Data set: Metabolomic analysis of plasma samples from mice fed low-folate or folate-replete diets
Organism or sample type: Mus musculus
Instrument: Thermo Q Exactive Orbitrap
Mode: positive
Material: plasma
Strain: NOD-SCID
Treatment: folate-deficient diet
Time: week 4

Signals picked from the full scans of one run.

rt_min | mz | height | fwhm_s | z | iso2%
19.57 | 133.101 | 4.7e4 | 41 | - | -
19.57 | 88.039 | 4.4e4 | 69 | - | -
19.57 | 185.128 | 4.4e4 | 15 | - | -
19.59 | 152.047 | 3.1e5 | 271 | - | -
19.59 | 138.055 | 8.0e4 | 112 | - | -
19.59 | 198.112 | 6.8e4 | 108 | - | -
19.61 | 212.127 | 8.1e4 | 95 | - | -
19.61 | 244.933 | 6.9e4 | 67 | - | -
19.61 | 390.877 | 6.7e4 | 77 | - | -
19.61 | 335.157 | 6.4e4 | 64 | - | -
19.61 | 152.071 | 5.3e4 | 68 | - | -
19.61 | 421.322 | 4.5e4 | 24 | - | -
19.61 | 141.091 | 4.3e4 | 15 | - | -
19.63 | 154.044 | 1.1e5 | 254 | - | -
19.63 | 406.202 | 9.3e4 | 73 | - | -
19.63 | 275.103 | 4.9e4 | 29 | - | -
19.63 | 179.990 | 4.8e4 | 41 | - | -
19.65 | 214.099 | 3.8e5 | 107 | - | -
19.65 | 208.191 | 9.9e4 | 217 | - | -
19.65 | 189.148 | 6.9e4 | 114 | - | -
19.65 | 172.097 | 6.5e4 | 98 | - | -
19.65 | 158.081 | 5.9e4 | 75 | - | -
19.65 | 200.128 | 5.0e4 | 64 | - | -
19.65 | 212.164 | 4.8e4 | 49 | - | -
19.67 | 329.005 | 2.1e5 | 349 | - | -
19.67 | 256.984 | 8.2e4 | 44 | - | -
19.67 | 74.068 | 5.4e4 | 113 | - | -
19.67 | 133.086 | 5.2e4 | 34 | - | -
19.67 | 234.065 | 4.9e4 | 17 | - | -
19.69 | 212.086 | 3.7e5 | 77 | - | -
19.69 | 212.013 | 1.6e5 | 12 | - | -
19.69 | 162.076 | 5.8e4 | 56 | - | -
19.69 | 157.097 | 4.3e4 | 33 | - | -
19.71 | 274.932 | 1.1e5 | 38 | - | -
19.71 | 149.060 | 9.9e4 | 271 | - | -
19.71 | 400.885 | 6.8e4 | 52 | - | -
19.71 | 126.055 | 6.6e4 | 79 | - | -
19.71 | 371.315 | 5.5e4 | 61 | - | -
19.71 | 126.091 | 4.9e4 | 18 | - | -
19.71 | 215.103 | 4.8e4 | 72 | - | -
